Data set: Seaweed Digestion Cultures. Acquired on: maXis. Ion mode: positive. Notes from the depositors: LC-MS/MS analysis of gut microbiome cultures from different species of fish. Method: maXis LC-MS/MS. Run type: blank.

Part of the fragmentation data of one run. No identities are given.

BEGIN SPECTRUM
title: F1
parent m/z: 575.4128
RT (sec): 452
MZ           intensity
-------------------------
123.038      26
137.057      20
195.099      24
197.079      24
205.050      23
209.073      21
278.143      21
417.296      22
575.412      999
END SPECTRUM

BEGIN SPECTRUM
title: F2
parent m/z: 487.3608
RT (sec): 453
MZ           intensity
-------------------------
80.948       35
193.083      17
197.079      18
198.861      17
209.084      23
263.046      57
264.048      14
283.116      15
319.110      139
320.109      33
375.172      169
376.175      69
484.468      15
487.360      999
END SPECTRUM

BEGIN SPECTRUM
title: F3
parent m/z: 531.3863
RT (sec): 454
MZ           intensity
-------------------------
80.949       35
123.042      70
137.060      60
162.999      35
181.086      30
182.088      29
197.075      30
200.953      30
208.890      29
211.100      34
239.090      32
285.128      30
531.387      999
END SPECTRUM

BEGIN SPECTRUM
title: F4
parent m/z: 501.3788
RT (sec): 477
MZ           intensity
-------------------------
123.043      133
211.093      69
221.113      58
235.134      78
498.225      51
501.378      999
END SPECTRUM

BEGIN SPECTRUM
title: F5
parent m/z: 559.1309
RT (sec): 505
MZ           intensity
-------------------------
121.067      8
139.075      12
195.099      14
197.081      13
208.106      9
209.079      15
216.923      14
226.953      13
237.106      9
251.127      9
265.105      9
287.005      12
299.057      9
311.143      9
372.096      8
381.179      8
459.341      8
557.423      10
559.130      999
END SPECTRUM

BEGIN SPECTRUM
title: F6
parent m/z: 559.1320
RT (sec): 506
MZ           intensity
-------------------------
83.063       11
90.978       13
123.042      18
158.964      16
181.084      19
193.083      11
195.101      15
206.132      12
221.112      11
224.065      17
226.952      13
235.130      11
237.109      13
253.141      11
263.162      11
267.145      11
299.059      13
357.066      13
359.289      11
559.131      999
END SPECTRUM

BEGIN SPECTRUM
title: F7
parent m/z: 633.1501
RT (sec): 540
MZ           intensity
-------------------------
123.043      10
137.058      7
164.081      6
177.090      5
179.068      6
184.887      8
193.084      6
197.078      7
209.080      6
225.060      11
226.952      6
244.843      5
251.124      8
255.120      5
285.021      8
287.009      6
293.134      5
299.063      6
343.016      7
349.163      5
355.070      17
356.072      6
357.065      14
373.097      6
630.473      7
631.366      7
631.458      6
633.149      999
END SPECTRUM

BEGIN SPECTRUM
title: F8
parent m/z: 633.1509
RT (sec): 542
MZ           intensity
-------------------------
123.043      138
137.057      73
158.968      36
181.085      61
184.890      48
195.099      35
196.864      36
197.080      76
205.085      42
206.896      58
209.076      94
226.954      70
235.135      43
237.113      42
242.850      50
253.104      45
267.123      59
271.122      46
279.121      40
419.197      34
630.484      44
631.474      71
633.148      999
END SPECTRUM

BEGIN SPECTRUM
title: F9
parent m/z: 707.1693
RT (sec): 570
MZ           intensity
-------------------------
123.041      13
137.058      10
179.069      10
181.087      6
195.104      8
197.081      11
208.891      8
209.081      8
237.110      10
251.124      8
253.135      7
267.117      10
268.997      7
271.114      10
293.143      8
295.151      13
325.165      7
352.177      9
355.076      11
356.071      6
357.068      15
363.284      6
365.200      6
367.176      7
477.242      7
705.462      12
705.506      13
707.168      999
END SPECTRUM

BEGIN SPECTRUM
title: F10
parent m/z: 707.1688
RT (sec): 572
MZ           intensity
-------------------------
123.045      135
137.058      68
169.047      58
175.034      59
193.087      80
195.100      66
197.079      100
200.953      67
207.101      57
209.079      75
221.116      58
223.098      57
226.953      84
235.131      50
237.109      183
251.125      56
283.113      80
293.169      59
295.150      66
309.124      64
311.147      65
325.161      49
349.166      64
379.177      57
393.181      48
465.213      52
705.485      75
707.167      999
END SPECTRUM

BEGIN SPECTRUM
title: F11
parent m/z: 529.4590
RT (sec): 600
MZ           intensity
-------------------------
111.081      33
123.042      147
137.058      91
158.962      34
165.052      41
179.069      126
179.111      33
181.085      33
193.087      67
195.065      37
195.103      41
197.078      81
206.895      53
209.081      149
210.083      46
216.925      74
226.953      36
249.110      44
251.125      72
253.104      60
267.124      58
279.160      39
311.147      44
323.144      43
339.167      35
527.278      44
527.440      164
529.460      999
END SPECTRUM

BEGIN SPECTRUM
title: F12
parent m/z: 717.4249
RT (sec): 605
MZ           intensity
-------------------------
123.043      366
132.989      122
137.058      144
181.084      127
193.087      101
197.078      188
209.077      119
216.922      207
223.090      105
226.953      142
237.109      183
267.119      106
269.138      135
271.117      102
295.150      150
349.199      128
435.198      118
497.279      160
669.405      601
670.411      999
671.414      326
702.403      293
703.407      149
714.606      123
715.329      129
715.563      175
715.603      148
717.428      153
END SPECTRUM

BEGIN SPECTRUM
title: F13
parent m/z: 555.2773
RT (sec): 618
MZ           intensity
-------------------------
121.063      350
123.043      999
137.057      449
158.965      326
164.083      420
179.069      362
181.083      589
193.084      354
195.100      353
197.081      509
209.079      322
216.926      310
223.098      326
235.133      354
237.109      771
239.090      280
251.090      405
251.127      515
253.109      308
265.106      379
267.121      310
293.135      566
295.154      523
309.168      320
323.144      284
553.270      539
553.297      639
555.276      323
END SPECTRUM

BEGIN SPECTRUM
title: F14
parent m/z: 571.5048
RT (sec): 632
MZ           intensity
-------------------------
123.042      202
137.058      92
138.067      41
165.053      53
179.068      79
179.105      39
181.085      122
193.084      45
195.099      104
197.079      78
209.078      79
211.095      47
216.924      70
221.115      45
223.096      88
226.952      48
235.133      42
237.111      85
251.126      71
253.102      51
267.120      42
284.293      43
295.155      56
311.146      54
568.561      49
569.322      61
569.488      97
571.506      999
END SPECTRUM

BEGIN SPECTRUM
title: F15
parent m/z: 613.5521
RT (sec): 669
MZ           intensity
-------------------------
90.978       55
123.042      151
137.058      74
158.965      83
179.067      42
193.085      85
195.101      101
197.078      74
209.078      94
211.095      46
216.923      181
226.953      58
235.133      50
237.112      130
251.125      62
253.104      76
253.140      44
277.145      42
293.138      50
295.154      52
309.167      47
311.147      59
341.161      43
349.166      48
610.339      58
611.296      49
611.341      45
613.551      999
END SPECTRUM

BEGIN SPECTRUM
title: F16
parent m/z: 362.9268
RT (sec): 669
MZ           intensity
-------------------------
90.978       999
97.065       49
158.964      420
161.019      80
179.069      84
193.085      193
195.099      72
209.077      59
211.096      67
226.951      219
237.112      140
245.070      77
277.143      92
290.153      55
291.156      55
293.134      79
295.118      62
295.161      81
305.138      191
305.171      75
305.208      120
307.118      81
307.152      241
307.225      50
309.167      53
361.237      166
361.271      181
END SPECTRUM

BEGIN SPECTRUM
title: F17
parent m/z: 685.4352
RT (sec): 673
MZ           intensity
-------------------------
685.435      999
END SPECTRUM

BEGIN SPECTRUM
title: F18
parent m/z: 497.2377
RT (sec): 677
MZ           intensity
-------------------------
90.978       532
121.062      165
123.043      575
137.058      258
158.965      999
177.090      181
179.071      331
181.084      326
193.084      162
197.079      237
209.079      260
211.097      219
223.096      384
226.952      491
235.132      219
237.111      488
251.124      185
253.106      290
265.107      159
267.120      174
293.141      194
295.154      239
307.155      147
311.148      239
323.148      149
369.190      140
495.255      415
497.235      159
END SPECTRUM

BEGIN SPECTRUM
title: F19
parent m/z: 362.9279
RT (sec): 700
MZ           intensity
-------------------------
90.978       999
121.063      71
123.043      67
158.965      633
179.066      115
181.086      64
191.066      89
193.087      84
195.099      74
207.099      80
209.081      156
219.104      72
226.953      231
235.099      67
237.112      239
251.125      113
275.161      80
277.141      71
277.175      88
295.117      152
295.150      116
305.138      188
307.150      117
319.148      92
361.152      308
361.198      129
361.239      124
361.271      290
END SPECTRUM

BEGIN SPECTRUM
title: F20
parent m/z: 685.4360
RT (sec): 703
MZ           intensity
-------------------------
90.978       30
123.042      50
137.058      74
153.052      37
158.963      51
179.105      25
181.084      30
193.083      39
195.100      51
197.077      32
211.095      46
216.923      54
218.920      27
223.095      31
226.951      94
237.111      73
251.127      40
253.103      33
267.117      31
295.152      26
309.168      31
311.149      33
323.147      25
367.172      27
683.326      27
683.361      30
683.625      70
685.436      999
END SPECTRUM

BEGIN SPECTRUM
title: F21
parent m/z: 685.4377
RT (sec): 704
MZ           intensity
-------------------------
123.043      84
137.060      65
158.965      41
163.075      31
178.096      30
181.085      51
193.085      47
195.098      44
197.079      36
209.079      66
216.923      36
218.920      35
221.080      34
223.092      51
226.951      96
231.061      38
235.128      30
237.111      57
251.125      61
253.107      36
267.123      33
295.153      55
323.146      51
381.185      29
683.355      33
683.551      40
683.630      110
685.436      999
END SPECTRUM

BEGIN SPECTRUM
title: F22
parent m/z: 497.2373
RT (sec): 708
MZ           intensity
-------------------------
90.978       633
123.042      480
137.058      215
158.965      999
179.069      273
179.104      108
181.084      286
193.084      151
195.100      226
209.080      194
221.116      108
226.952      669
235.130      161
237.111      438
251.090      118
251.124      181
253.108      112
267.120      237
293.137      112
295.151      269
307.156      111
309.166      143
311.148      138
351.177      126
363.180      108
367.172      109
495.255      158
495.299      108
END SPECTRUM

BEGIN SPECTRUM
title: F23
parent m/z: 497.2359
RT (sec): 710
MZ           intensity
-------------------------
90.977       677
123.043      536
137.057      123
158.965      999
163.074      109
177.090      162
179.068      342
179.106      108
181.083      122
193.084      288
195.098      125
197.079      164
209.080      268
221.116      169
223.094      186
226.952      875
235.133      111
237.110      371
251.092      104
251.124      138
253.105      233
265.143      109
281.136      137
295.151      238
311.147      125
351.177      154
494.232      109
495.258      199
END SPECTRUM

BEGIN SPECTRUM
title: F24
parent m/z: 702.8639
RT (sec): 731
MZ           intensity
-------------------------
90.978       54
158.965      205
226.952      999
227.956      44
228.957      20
294.940      42
362.928      154
430.914      48
END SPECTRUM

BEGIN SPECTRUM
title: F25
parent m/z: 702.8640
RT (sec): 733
MZ           intensity
-------------------------
90.978       68
123.042      14
158.965      310
200.955      18
226.953      999
227.955      35
253.039      13
278.898      23
280.895      36
282.893      27
291.908      28
294.867      20
294.939      54
296.871      20
298.869      13
325.153      13
362.927      132
364.870      14
378.921      14
430.913      49
END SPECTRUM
